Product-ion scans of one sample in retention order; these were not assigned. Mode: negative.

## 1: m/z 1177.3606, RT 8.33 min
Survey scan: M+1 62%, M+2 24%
# intense, above 25% of base peak
1177.361,1129.286,1128.385,1128.304,994.254,811.205
# moderate, 5-25%
1128.276,1128.205,1094.340,1057.273,811.233

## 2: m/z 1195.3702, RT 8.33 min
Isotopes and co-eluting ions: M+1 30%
# intense, above 25% of base peak
1195.370,1012.292
# moderate, 5-25%
1177.380,1177.308,1128.300,1013.307,994.294,994.258,829.226,811.245,646.149,628.149,280.026
# faint, below 5%
1177.390,1135.320,1129.291,995.264,829.246,811.189,646.170

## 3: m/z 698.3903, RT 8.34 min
# intense, above 25% of base peak
369.214,74.005

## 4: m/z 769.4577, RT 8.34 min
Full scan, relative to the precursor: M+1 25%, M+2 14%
# intense, above 25% of base peak
769.462,725.443,725.394,402.987
# moderate, 5-25%
699.337

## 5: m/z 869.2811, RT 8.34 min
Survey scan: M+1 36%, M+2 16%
# intense, above 25% of base peak
869.274
# faint, below 5%
866.546,866.533,827.450,708.224,707.226,707.196,706.132,671.200,545.159,467.129,383.112

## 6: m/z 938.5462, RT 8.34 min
# intense, above 25% of base peak
938.535,869.286,280.031
# moderate, 5-25%
870.260,869.212,840.170,485.147

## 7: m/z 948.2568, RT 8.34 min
# intense, above 25% of base peak
948.267,938.526,869.282,766.137,766.106,764.940,748.109,583.052,565.045
# moderate, 5-25%
938.561,931.175,887.376,748.086,583.103,399.991,387.113,194.947,176.932

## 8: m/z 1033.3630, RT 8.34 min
# intense, above 25% of base peak
1033.377,931.205,850.092,850.075,850.059
# moderate, 5-25%
1015.356,975.170,948.250,932.278,851.231,400.000

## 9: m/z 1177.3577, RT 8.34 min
# intense, above 25% of base peak
1177.365,994.298
# moderate, 5-25%
994.324,811.225
# faint, below 5%
1171.509,1159.201,1057.327,1008.294,995.273,194.951

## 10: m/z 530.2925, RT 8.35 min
# intense, above 25% of base peak
512.278,512.269,512.246,500.274,384.197,286.199,286.180,238.120,181.091,127.049,96.963

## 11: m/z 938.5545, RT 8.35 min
# intense, above 25% of base peak
938.556
# moderate, 5-25%
530.291,512.256,401.234

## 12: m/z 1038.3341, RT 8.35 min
# intense, above 25% of base peak
1038.333
# moderate, 5-25%
938.556,938.496,937.291,937.244,194.939
# faint, below 5%
1035.623,1035.107,947.376,938.281,938.251,937.330,864.095,855.266,843.096,842.154,842.097,835.257,811.213,744.121,672.180,306.048,280.028,96.967

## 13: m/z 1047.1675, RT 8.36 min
# intense, above 25% of base peak
1047.177,1047.154,1038.315,950.189,949.154,864.136,864.103,864.070,846.061,766.176,766.134,766.102,748.132,681.061
# moderate, 5-25%
1043.910,1039.316,996.847,996.816,950.228,905.301,767.118,766.153,681.021,663.023,583.035,565.055,280.052,194.939,78.951

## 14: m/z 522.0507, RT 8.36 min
# intense, above 25% of base peak
338.988,241.063,241.015,176.934,158.930,96.972
# moderate, 5-25%
442.017,425.072,424.015,408.004,370.928,365.103,344.036,339.990,338.869,321.980,320.980,306.075,304.055,280.972,280.925,280.052,280.033,272.954,272.077,256.900,242.015,239.092,238.884,229.999,176.947,168.040,156.988,156.931,111.016,78.959

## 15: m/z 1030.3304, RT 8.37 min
# intense, above 25% of base peak
929.286
# moderate, 5-25%
971.251,971.172,971.133,932.214,930.297,911.285,869.286,847.026,827.256
# faint, below 5%
1030.326,982.494,981.966,981.450,938.393,929.354,926.332,912.286,911.230,869.253,848.106,847.128,847.104,847.067,846.172,828.271,827.284,383.121,194.945,176.932,96.966

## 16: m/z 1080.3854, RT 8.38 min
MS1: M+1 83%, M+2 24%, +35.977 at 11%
# intense, above 25% of base peak
1080.379
# moderate, 5-25%
306.080,304.055,272.088,179.043,168.042,143.049,128.036
# faint, below 5%
1076.950,1062.428,1062.401,1062.346,988.361,286.052,254.075,242.080,226.086,210.088,197.058,197.050,194.945,185.051,182.102,177.037,175.009,169.067,160.005,153.065,146.046,141.043,120.014,105.998,105.992,100.000,99.057,78.958

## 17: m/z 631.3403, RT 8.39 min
# intense, above 25% of base peak
631.340,587.315
# moderate, 5-25%
569.311,428.215
# faint, below 5%
613.313,588.316,542.285,540.187,539.690,539.681,516.198,515.138,512.278,511.271,498.277,485.169,484.266,480.269,468.177,454.260,449.010,447.990,407.990,384.180,330.167,327.156,271.113,271.097,265.044,205.998,204.989,202.950,168.042,122.983,101.026,96.967

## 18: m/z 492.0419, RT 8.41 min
# intense, above 25% of base peak
210.999
# moderate, 5-25%
308.975,96.969
# faint, below 5%
308.955,290.966,244.981,213.924,191.012,158.921,78.953,59.013

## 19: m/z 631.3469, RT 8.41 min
# intense, above 25% of base peak
631.343,587.325
# moderate, 5-25%
613.326,587.348,569.335,569.305,428.215,384.210,384.183,330.183,265.058,78.959
# faint, below 5%
588.302,587.362,542.289,458.258,428.227,266.024,205.986,122.983

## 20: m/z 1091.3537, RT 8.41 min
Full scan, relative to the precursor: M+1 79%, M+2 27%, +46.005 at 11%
# intense, above 25% of base peak
1091.348,1073.347,1031.322
# moderate, 5-25%
1074.355,1032.324,647.213,631.329,503.157
# faint, below 5%
1087.911,1054.272,1043.328,1032.392,1028.089,1028.040,994.293,994.124,989.297,930.301,909.216,799.990,665.228,647.156,631.425,587.291,575.170,503.179,485.153,341.095,194.947,78.963

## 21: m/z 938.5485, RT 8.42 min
# intense, above 25% of base peak
920.512,840.185,666.994,573.143,572.010,492.045,194.941,176.938,96.969

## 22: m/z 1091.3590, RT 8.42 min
# intense, above 25% of base peak
1091.347,1073.346,1031.326
# moderate, 5-25%
1074.364,1032.319,989.318
# faint, below 5%
1087.901,1074.313,1073.240,1032.405,1032.287,994.248,990.331,990.291,938.543,909.185,647.202,575.183,575.166,503.147,485.141,280.042,194.945,179.048

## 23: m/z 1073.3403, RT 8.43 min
# intense, above 25% of base peak
1073.341
# moderate, 5-25%
989.323,485.156
# faint, below 5%
1069.965,1069.892,1037.087,990.304,990.286,975.178,890.236,890.211,809.240,648.189,647.213,647.177,629.181,575.193,575.176,503.156,486.159,467.162,467.143,413.120,383.115,341.102,323.092,263.074,221.075,194.945,179.056,161.041

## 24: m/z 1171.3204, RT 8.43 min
# intense, above 25% of base peak
1171.306
# moderate, 5-25%
1073.332
# faint, below 5%
1169.523,1167.582,1153.232,1135.214,1122.307,1074.359,1074.299,1073.355,1073.282,1073.093,989.283,988.200,988.147,988.024,970.007,952.173,323.097,194.945,179.052

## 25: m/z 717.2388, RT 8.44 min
# intense, above 25% of base peak
717.238,629.178,606.705,606.684,515.164,485.150,383.118,341.113,179.056,168.051
# moderate, 5-25%
607.210,607.186,575.180,566.194,524.158,506.174,493.181,467.138,425.138,358.116,323.082,242.098,242.080,96.967

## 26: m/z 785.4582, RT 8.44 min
# intense, above 25% of base peak
741.414,697.399,280.031,96.972,78.961
# moderate, 5-25%
718.232,717.242,194.943,176.940

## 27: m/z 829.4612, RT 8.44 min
# intense, above 25% of base peak
829.460,646.159,280.033
# moderate, 5-25%
785.455,741.444,741.429,628.149,463.089,281.038,279.159,96.970,78.958
# faint, below 5%
786.420,575.170,445.097,445.074,176.932,78.965

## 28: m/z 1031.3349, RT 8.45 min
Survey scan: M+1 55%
# intense, above 25% of base peak
1031.322
# faint, below 5%
1028.112,1028.085,1028.022,995.091,971.409,971.190,971.133,868.073,849.113,848.102,848.032,847.950,829.496,829.464,788.108,770.090,685.005,647.153,646.152,482.110,463.095,280.031,194.941

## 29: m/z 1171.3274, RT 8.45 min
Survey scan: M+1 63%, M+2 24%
# intense, above 25% of base peak
1171.312
# moderate, 5-25%
1031.340,1031.313
# faint, below 5%
1154.207,1135.234,1073.112,1032.302,970.008,194.939

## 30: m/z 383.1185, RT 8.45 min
# intense, above 25% of base peak
78.960

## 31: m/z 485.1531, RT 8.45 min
# intense, above 25% of base peak
485.156,441.267,308.064,305.132,263.078,221.067,198.913,179.052,168.040,143.084,113.031,113.022,71.011,59.013

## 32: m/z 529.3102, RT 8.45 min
# intense, above 25% of base peak
529.318,485.271,485.203,408.114,370.257,346.054,78.960

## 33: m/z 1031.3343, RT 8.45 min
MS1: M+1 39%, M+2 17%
# intense, above 25% of base peak
1031.336
# faint, below 5%
1028.116,1028.085,1028.040,989.434,989.381,989.315,972.145,971.330,971.212,971.155,971.124,868.048,850.038,849.064,848.151,847.979,788.068,534.129,280.035

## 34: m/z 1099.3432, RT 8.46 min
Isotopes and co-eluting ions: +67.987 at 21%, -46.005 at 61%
# intense, above 25% of base peak
1099.337
# moderate, 5-25%
1081.358,1032.351,1032.293,1032.248,1031.358,1031.286

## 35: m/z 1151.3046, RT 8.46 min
# intense, above 25% of base peak
1091.325,1031.291
# moderate, 5-25%
1115.253,1099.323,1092.318,1091.278,1091.153,1073.361,1059.828,1031.349,989.293,827.272,280.028,194.947,96.966

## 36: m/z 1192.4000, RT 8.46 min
# intense, above 25% of base peak
1091.366,1073.352
# moderate, 5-25%
1192.417,1175.249,1174.392,1174.329,1174.199,1151.425,1151.282,1133.265,1092.355,1092.295,1073.384,1072.357,1031.313,989.332,96.973

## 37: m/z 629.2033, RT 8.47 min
# intense, above 25% of base peak
179.050,125.023
# moderate, 5-25%
629.209,485.156,446.091,445.978,445.083,383.118,341.100,262.031,248.010,204.995,203.956,202.962,202.952,168.043,158.926,119.035,113.022,89.022
# faint, below 5%
585.344,585.304,485.122,467.068,447.086,447.062,446.827,263.031,262.912,251.069,180.062,161.038,143.026,96.965,78.958,59.014

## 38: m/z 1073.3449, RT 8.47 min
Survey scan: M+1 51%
# intense, above 25% of base peak
1073.338
# moderate, 5-25%
989.328,647.202,485.144
# faint, below 5%
1069.920,1055.281,1013.342,990.309,989.248,989.204,975.297,975.227,975.170,971.321,971.277,891.189,891.168,890.253,890.174,872.068,648.207,630.189,629.188,575.190,575.163,503.150,503.131,485.162,485.119,467.138,413.126,341.108,323.098,194.951,179.047,125.028

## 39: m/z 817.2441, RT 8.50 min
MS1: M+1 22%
# intense, above 25% of base peak
280.038,96.970
# moderate, 5-25%
78.958
# faint, below 5%
817.251,737.215,647.195,647.181,634.115,633.973,633.895,503.169,450.933,450.819,323.110

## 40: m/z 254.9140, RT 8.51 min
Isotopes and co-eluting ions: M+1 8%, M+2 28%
# intense, above 25% of base peak
236.907,218.891,156.936,78.959
# moderate, 5-25%
138.928,131.083
# faint, below 5%
236.927,96.970

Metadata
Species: Homo sapiens
Instrument: ABI Sciex 6600 TripleTOF
Sample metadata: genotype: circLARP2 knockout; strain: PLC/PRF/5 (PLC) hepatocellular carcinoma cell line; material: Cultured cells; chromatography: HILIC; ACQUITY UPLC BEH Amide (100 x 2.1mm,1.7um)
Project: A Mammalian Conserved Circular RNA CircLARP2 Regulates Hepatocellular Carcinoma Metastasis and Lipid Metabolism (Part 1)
